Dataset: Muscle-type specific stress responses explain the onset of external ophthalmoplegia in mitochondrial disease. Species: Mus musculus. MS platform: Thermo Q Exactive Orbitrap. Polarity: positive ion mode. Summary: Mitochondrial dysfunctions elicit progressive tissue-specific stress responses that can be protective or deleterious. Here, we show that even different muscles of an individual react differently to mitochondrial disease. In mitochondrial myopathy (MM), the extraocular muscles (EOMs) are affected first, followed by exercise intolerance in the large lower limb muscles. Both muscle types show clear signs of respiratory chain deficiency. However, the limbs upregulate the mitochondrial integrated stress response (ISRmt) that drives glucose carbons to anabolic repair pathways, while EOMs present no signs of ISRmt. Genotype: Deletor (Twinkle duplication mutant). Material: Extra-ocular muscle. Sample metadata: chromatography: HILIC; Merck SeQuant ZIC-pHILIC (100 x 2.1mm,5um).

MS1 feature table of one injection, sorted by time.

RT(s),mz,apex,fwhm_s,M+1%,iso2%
523,198.124,1.7e6,14,9,-
523,273.048,5.6e5,11,-,-
523,118.091,5.3e5,18,-,-
523,118.083,5.2e5,9,-,-
523,378.133,2.9e5,18,-,-
523,96.081,1.4e5,9,-,-
523,72.083,9.6e4,9,-,-
523,374.214,8.2e4,11,-,-
524,116.102,7.8e5,13,-,-
524,152.057,6.0e5,14,8,-
524,257.074,2.9e5,14,-,-
524,154.134,2.3e5,9,-,-
524,219.098,2.0e5,21,-,-
524,284.197,8.8e4,35,-,-
525,116.102,7.3e5,9,-,-
525,352.171,3.4e5,12,-,-
525,116.100,2.7e5,13,-,-
525,116.098,2.1e5,16,-,-
525,116.093,1.4e5,16,-,-
525,116.120,1.4e5,6,-,-
525,334.186,1.0e5,22,-,-
525,364.171,8.9e4,7,-,-
525,120.102,8.1e4,32,-,-
526,114.066,1.5e6,28,-,-
526,116.103,9.4e5,25,-,-
526,69.045,4.2e5,181,-,-
526,235.092,2.3e5,15,-,-
526,103.050,2.0e5,13,-,-
526,111.092,1.2e5,33,-,-
526,338.155,1.1e5,16,-,-
526,418.156,9.7e4,15,-,-
527,116.112,6.7e5,16,-,-
527,84.081,4.9e5,15,-,-
527,268.104,2.6e5,5,-,-
527,234.134,1.9e5,42,-,-
527,212.081,8.0e4,15,-,-
528,116.139,2.3e5,9,-,-
528,162.076,1.6e5,26,-,-
528,56.062,9.1e4,13,-,-
528,225.196,8.2e4,26,-,-
